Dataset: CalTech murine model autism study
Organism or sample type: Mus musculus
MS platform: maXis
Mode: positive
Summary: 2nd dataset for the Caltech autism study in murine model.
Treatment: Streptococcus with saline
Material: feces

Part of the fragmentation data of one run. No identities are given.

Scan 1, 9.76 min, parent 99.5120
strong (>30%): 88.0025 97.0104 78.9993
medium (5-30%): 98.0090

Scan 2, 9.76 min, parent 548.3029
strong (>30%): 119.0861 531.2704
medium (5-30%): 532.2737 120.0870 536.9916 263.1250 155.0115 133.0631 546.3752 433.9620 171.1175 546.4548 307.0954 129.0539

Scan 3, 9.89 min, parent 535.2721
strong (>30%): 535.2685 142.0254
medium (5-30%): 397.3811 447.2151 476.2557 433.2382 448.2679 463.2844
weak (<5%): 448.2244 461.2344 398.3914 447.2527 520.2424 464.2938

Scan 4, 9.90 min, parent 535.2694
strong (>30%): 535.2692
medium (5-30%): 142.0242 447.2206 476.2534 397.3825 433.2339
weak (<5%): 161.1321 461.2365 418.2174 507.2691 448.2644 446.2025 462.2412 448.2234

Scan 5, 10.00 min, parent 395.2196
strong (>30%): 372.2006 367.1988 349.1915 174.9894 369.1927 374.2049 189.0029
medium (5-30%): 331.1736 173.0111 313.1692 177.0021 393.3151 351.1813 354.1917

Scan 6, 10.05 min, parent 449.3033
strong (>30%): 183.0401 155.0084 449.3042
medium (5-30%): 201.0503 151.0740 429.3361 98.9837 447.3433 447.2840 81.0709 323.2886 446.3452 191.1088
weak (<5%): 127.0150

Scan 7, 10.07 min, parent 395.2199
strong (>30%): 372.2022 367.1980 174.9912 349.1853 331.1764 189.0051 393.3011 351.1793
medium (5-30%): 313.1626 373.2101 177.0020 369.1968 191.0174 173.0069

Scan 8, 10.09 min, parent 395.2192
strong (>30%): 367.1986 372.2047 349.1867 177.0056 189.0046 174.9878 173.0109
medium (5-30%): 374.1957 331.1773 333.1729 393.2987 217.0380 203.0162 209.0841

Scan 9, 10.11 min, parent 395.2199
strong (>30%): 372.2034 367.2001 369.1971 349.1826
medium (5-30%): 393.2899 189.0045 331.1738 373.2067 173.0092 199.0009 354.1838 313.1709 203.0211 332.1788

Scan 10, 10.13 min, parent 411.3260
strong (>30%): 411.3286 173.0947 191.1074
medium (5-30%): 409.3586 393.3185 161.1299 351.2837 83.0856 394.3190 175.1028 393.3526 409.2265 217.1969 197.2117

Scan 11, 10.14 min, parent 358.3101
strong (>30%): 358.3072
medium (5-30%): 105.0704 199.1324 122.0947 265.2615 318.1454 266.1175 356.3224 205.2039 83.0834 318.2535 105.0529 339.1583 208.1390

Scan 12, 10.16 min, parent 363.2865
strong (>30%): 363.2859
medium (5-30%): 331.1474 151.0926 179.1255 361.2413 361.2888 322.1911 195.0923 332.7866 305.1353 325.1686 345.0374 312.6794 335.2185

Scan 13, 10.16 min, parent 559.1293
strong (>30%): 559.1322
medium (5-30%): 373.0997 225.0490 557.4460 223.0567 372.1078 101.0698 557.2526 357.0678 226.0581 358.0587 374.0833 557.4087 144.1023

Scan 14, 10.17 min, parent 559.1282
strong (>30%): 559.1328
medium (5-30%): 557.4559 373.1133
weak (<5%): 557.3742 556.4385 259.1411 224.0585 301.0631 287.0143 205.1301 223.0635 374.1187 87.0460 286.0058

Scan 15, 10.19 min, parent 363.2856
strong (>30%): 363.2854
medium (5-30%): 339.2178 357.2300
weak (<5%): 321.2101 329.1480 269.1389 127.0884 318.1795 346.0344 144.9916 256.2087 185.1343 290.1623 169.1247

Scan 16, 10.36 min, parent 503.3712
strong (>30%): 503.3698
medium (5-30%): 501.3509
weak (<5%): 485.3502 439.1397 457.3731 137.0602 313.2698 500.4235 500.3504 501.4468 484.3481 413.2181 421.1305 486.3616

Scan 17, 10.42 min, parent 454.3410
strong (>30%): 454.3403
medium (5-30%): 155.0106 452.3651 451.3868 305.2838 452.3966 282.2463 353.1611 210.9643 451.4200 145.1003 315.2634 413.3604 85.1038

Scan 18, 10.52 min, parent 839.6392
strong (>30%): 431.3128
medium (5-30%): 432.3156 839.6431

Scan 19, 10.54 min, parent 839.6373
strong (>30%): 431.3121
medium (5-30%): 432.3152 839.6392 433.3195

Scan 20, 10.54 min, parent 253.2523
strong (>30%): 95.0862 123.1195 85.1014 238.2570 83.0835 118.1359 194.0764 81.0612 99.1151 193.1977
medium (5-30%): 239.1441 109.0984 190.9749 224.2369

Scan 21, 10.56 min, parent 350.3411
strong (>30%): 350.3394
medium (5-30%): 88.1125 161.1249 291.2739 142.1167 111.0852 119.0842 95.0850 223.0913 238.2154 118.0632 217.0284 97.1022 183.1191

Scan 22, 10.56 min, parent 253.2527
strong (>30%): 83.0847 84.0811 233.1382 109.1001 98.0924 125.1298 240.9363 111.1166
medium (5-30%): 195.2117 125.9599

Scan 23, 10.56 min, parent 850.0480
strong (>30%): 808.0034
medium (5-30%): 850.0483 848.5226 520.2587 847.5536 809.0056 148.0022 675.9832 235.0167 204.0852 439.3168 521.2710 482.0156 807.9200

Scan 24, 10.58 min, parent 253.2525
strong (>30%): 95.0868 238.1751 222.1923 154.1572 253.2552 85.1000 187.9746 114.0578 237.2106 205.9333 212.8950 195.2020

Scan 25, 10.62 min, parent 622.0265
strong (>30%): 622.0280
medium (5-30%): 619.3612 620.3759 287.9370 475.9911 235.1712 619.4421 177.1093 199.0162 179.1633 539.9729 619.5238 156.0755
weak (<5%): 620.4489

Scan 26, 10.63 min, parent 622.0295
strong (>30%): 622.0277
medium (5-30%): 619.3746 123.1152 475.9879 331.9511 619.4684 138.0529 172.0852 415.1622 618.4825 144.0687 225.0181 534.3049
weak (<5%): 250.9059

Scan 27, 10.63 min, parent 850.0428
strong (>30%): 808.0005 850.0495
medium (5-30%): 675.9736 809.0146 148.0029 520.2723 246.9024 847.5609 259.0861 846.8311 848.5191 261.1640 623.4124 787.3527

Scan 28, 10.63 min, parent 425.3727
strong (>30%): 95.0835 121.1037 201.1599 191.1054 149.1321 191.1800 407.3716 175.1462 151.0780 173.1297 397.3781 123.1156 385.2367 231.2167

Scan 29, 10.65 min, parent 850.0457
strong (>30%): 807.9932 850.0463
medium (5-30%): 808.9973 807.9175 184.0747 848.5217 502.2660 846.5522 328.9692 232.9154 563.9649 370.9753 175.9879 245.9363

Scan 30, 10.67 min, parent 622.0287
strong (>30%): 622.0283
medium (5-30%): 618.4790 619.3738 620.5157 619.4960 539.9976 287.9428 585.4189 274.9280 161.1317 393.9572 619.4545 226.9757 243.1618
